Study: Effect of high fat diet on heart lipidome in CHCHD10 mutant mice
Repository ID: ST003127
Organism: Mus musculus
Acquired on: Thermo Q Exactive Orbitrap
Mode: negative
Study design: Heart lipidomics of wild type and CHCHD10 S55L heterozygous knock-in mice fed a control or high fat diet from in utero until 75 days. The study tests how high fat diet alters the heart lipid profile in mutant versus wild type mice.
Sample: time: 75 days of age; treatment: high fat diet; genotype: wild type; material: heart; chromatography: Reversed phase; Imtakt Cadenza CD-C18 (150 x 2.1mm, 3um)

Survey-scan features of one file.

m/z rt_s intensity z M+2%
885.7074 1298 2.4e5 1 -
798.5645 1298 1.6e5 1 -
848.6955 1298 1.6e5 - -
743.4481 1298 1.1e5 1 68
805.6703 1298 1.0e5 1 -
910.6625 1298 6.0e4 - -
874.7006 1299 3.9e5 1 -
1033.7486 1299 2.4e5 1 27
938.6867 1299 1.4e5 1 -
864.6679 1299 1.1e5 1 -
891.6859 1299 1.1e5 1 -
1075.7201 1299 8.5e4 - -
1463.9605 1299 7.4e4 1 -
818.6267 1299 7.4e4 - -
720.3713 1299 6.0e4 - -
842.6740 1300 3.5e5 1 19
872.6402 1300 3.1e5 1 28
834.6428 1300 6.3e4 - -
749.5890 1301 7.4e5 1 15
1012.6573 1301 2.7e5 1 -
943.6525 1301 1.6e5 - -
911.6612 1301 1.3e5 1 -
686.5785 1301 7.8e4 - -
860.6274 1301 5.8e4 - -
1467.9803 1301 5.5e4 - -
944.6693 1303 6.8e5 1 15
995.6676 1303 5.1e5 1 19
799.6651 1303 4.1e5 1 18
917.6513 1303 2.9e5 1 43
934.6406 1303 1.6e5 1 48
1063.6568 1303 1.4e5 1 -
830.5930 1303 1.3e5 - -
1080.6434 1303 1.1e5 1 -
1004.6187 1303 1.1e5 1 -
989.6512 1303 1.1e5 1 -
826.5957 1303 1.1e5 1 -
985.6380 1303 1.0e5 1 50
1000.7738 1303 1.0e5 1 -
1002.6290 1303 9.0e4 1 -
1011.6402 1303 7.6e4 - -
973.6732 1303 6.5e4 1 -
214.9259 1303 6.5e4 - -
1068.7581 1303 6.3e4 1 -
703.5672 1303 5.5e4 1 -
782.6082 1304 4.6e5 1 -
1046.6341 1304 8.5e4 1 -
843.5890 1304 5.8e4 - -
961.6601 1305 2.7e5 1 -
1029.6479 1305 7.7e4 1 -
914.6889 1306 2.6e5 1 22
1052.7709 1307 2.1e5 1 -
1002.7524 1307 7.4e4 1 -
727.6223 1308 6.9e5 1 12
710.6324 1308 6.4e5 1 14
1057.7503 1308 2.0e5 1 -
872.6854 1308 8.6e4 - -
778.6187 1308 7.0e4 1 -
700.6032 1310 2.1e5 - -
657.5810 1311 3.4e5 1 11
640.5903 1312 4.3e5 1 11
784.6240 1312 1.7e5 1 12
630.5641 1312 1.0e5 1 30
752.6047 1312 5.9e4 1 -
701.6064 1313 6.6e5 1 11
800.6198 1313 3.0e5 1 12
850.6345 1313 2.8e5 1 19
771.6407 1313 1.2e5 1 -
684.6163 1315 6.2e5 1 12
674.5874 1315 2.0e5 1 33
704.6218 1315 1.3e5 1 -
721.6122 1315 9.4e4 1 -
985.7479 1315 6.8e4 - -
720.5774 1316 2.4e5 1 10
606.5820 1316 1.3e5 1 -
1083.7651 1316 7.8e4 1 -
731.4488 1316 6.9e4 1 66
1046.7823 1316 6.7e4 1 -
766.5698 1316 5.6e4 - -
792.5883 1318 6.0e4 1 -
873.6793 1319 3.3e5 1 21
862.7112 1319 2.7e5 1 -
846.6583 1319 2.2e5 1 -
746.5939 1319 1.8e5 1 16
492.1098 1319 1.0e5 1 92
632.5969 1319 8.0e4 1 -
757.4654 1319 6.0e4 1 61
873.7100 1321 4.8e5 1 -
924.6772 1321 1.3e5 1 -
826.6353 1321 1.3e5 1 -
705.5778 1321 9.1e4 - -
941.7003 1321 8.6e4 1 -
717.7143 1321 5.5e4 1 -
627.5616 1322 3.6e5 1 -
848.6820 1325 7.8e4 - -
1149.7977 1325 7.3e4 1 27
754.6582 1325 6.3e4 1 -
1068.7126 1325 5.5e4 1 -
634.8824 1327 2.8e5 1 31
983.7348 1327 2.4e5 1 -
1077.7369 1327 2.1e5 1 20
1094.7276 1327 1.9e5 1 -
602.8924 1327 1.7e5 - -
633.8864 1327 1.5e5 - -
312.1725 1327 1.4e5 - -
632.8873 1327 1.2e5 - -
1391.9025 1327 9.9e4 1 -
1059.7650 1327 9.2e4 1 -
1123.7811 1327 9.0e4 1 -
808.4054 1327 7.3e4 1 94
797.3844 1327 5.6e4 - -
1028.7710 1328 4.3e5 1 -
326.1880 1328 1.4e5 - -
782.3896 1328 1.3e5 1 85
410.1624 1328 9.7e4 - -
786.3855 1328 5.4e4 - -
1054.7864 1329 2.4e5 1 24
1193.8000 1329 7.4e4 1 -
771.4804 1330 2.2e5 1 73
806.5984 1330 1.5e5 1 -
807.4579 1330 1.1e5 1 102
958.7914 1330 1.1e5 1 -
833.7010 1330 1.0e5 1 -
1120.7429 1330 9.8e4 1 -
972.8071 1330 9.5e4 1 -
1103.7529 1330 8.8e4 1 -
986.8226 1330 7.6e4 1 -
601.8967 1330 7.4e4 - -
407.1878 1330 6.0e4 - -
646.6121 1331 3.1e5 1 12
715.6211 1331 2.8e5 1 -
688.6025 1331 1.2e5 1 -
745.6322 1331 9.4e4 1 -
600.8970 1331 6.3e4 - -
1463.9619 1331 6.1e4 1 -
698.6310 1332 3.4e5 1 12
784.6236 1332 3.0e5 1 -
890.6867 1332 2.2e5 1 22
761.6122 1332 1.6e5 1 -
396.1466 1332 9.3e4 - -
393.1724 1332 7.0e4 - -
424.1782 1332 6.5e4 - -
654.6048 1332 6.5e4 1 -
1515.9296 1332 6.3e4 1 -
1493.9491 1334 3.0e5 1 -
718.5771 1334 8.2e4 - -
834.6413 1334 7.2e4 - -
755.4941 1334 6.4e4 1 -
1389.8827 1334 6.1e4 1 -
1367.9031 1335 3.3e5 1 48
745.4640 1335 2.7e5 1 66
807.6840 1335 1.8e5 1 22
916.7024 1335 1.7e5 1 24
781.4413 1335 1.6e5 1 90
765.5224 1335 1.5e5 - -
932.7761 1335 1.4e5 1 -
946.7912 1335 1.4e5 - -
1278.1828 1335 1.1e5 1 53
667.6679 1335 1.0e5 - -
1417.9158 1335 9.0e4 1 -
624.5942 1335 9.0e4 1 -
761.5271 1335 8.4e4 - -
718.6368 1335 8.2e4 1 -
1085.7807 1335 8.0e4 1 -
728.6429 1335 6.4e4 - -
1061.7789 1335 6.3e4 - -
1305.2010 1335 6.1e4 1 -
918.7605 1335 5.7e4 1 -
785.4378 1335 5.5e4 - -
734.5925 1336 6.1e5 1 15
780.5823 1336 2.7e5 1 17
760.6087 1336 2.7e5 - -
758.6078 1336 1.8e5 1 -
947.7944 1336 1.4e5 - -
254.0649 1336 7.4e4 - -
379.1566 1336 6.9e4 - -
1543.9653 1337 7.3e5 1 -
1004.7702 1337 3.6e5 1 24
1566.9595 1337 1.7e5 1 26
1030.7836 1337 1.7e5 1 34
786.6358 1337 1.7e5 1 -
650.6107 1337 7.8e4 1 -
887.7242 1338 2.5e5 1 18
1415.8991 1339 7.4e4 1 -
1023.7658 1339 6.4e4 1 -
1393.9186 1341 4.7e5 1 -
1441.9145 1341 8.4e4 1 -
1419.9348 1342 5.0e5 1 -
1552.9090 1342 1.1e5 1 53
980.7706 1342 9.7e4 1 -
1491.9290 1342 8.9e4 1 -
1541.9492 1342 6.9e4 1 -
1467.9298 1343 6.9e5 1 -
1013.7744 1343 1.8e5 - -
1530.9260 1343 1.3e5 1 40
726.5607 1343 7.8e4 1 -
1536.9219 1343 7.2e4 1 -
1483.9040 1343 6.5e4 1 44
828.6495 1344 1.9e5 1 15
738.6630 1345 5.8e4 - -
789.7707 1345 5.6e4 1 -
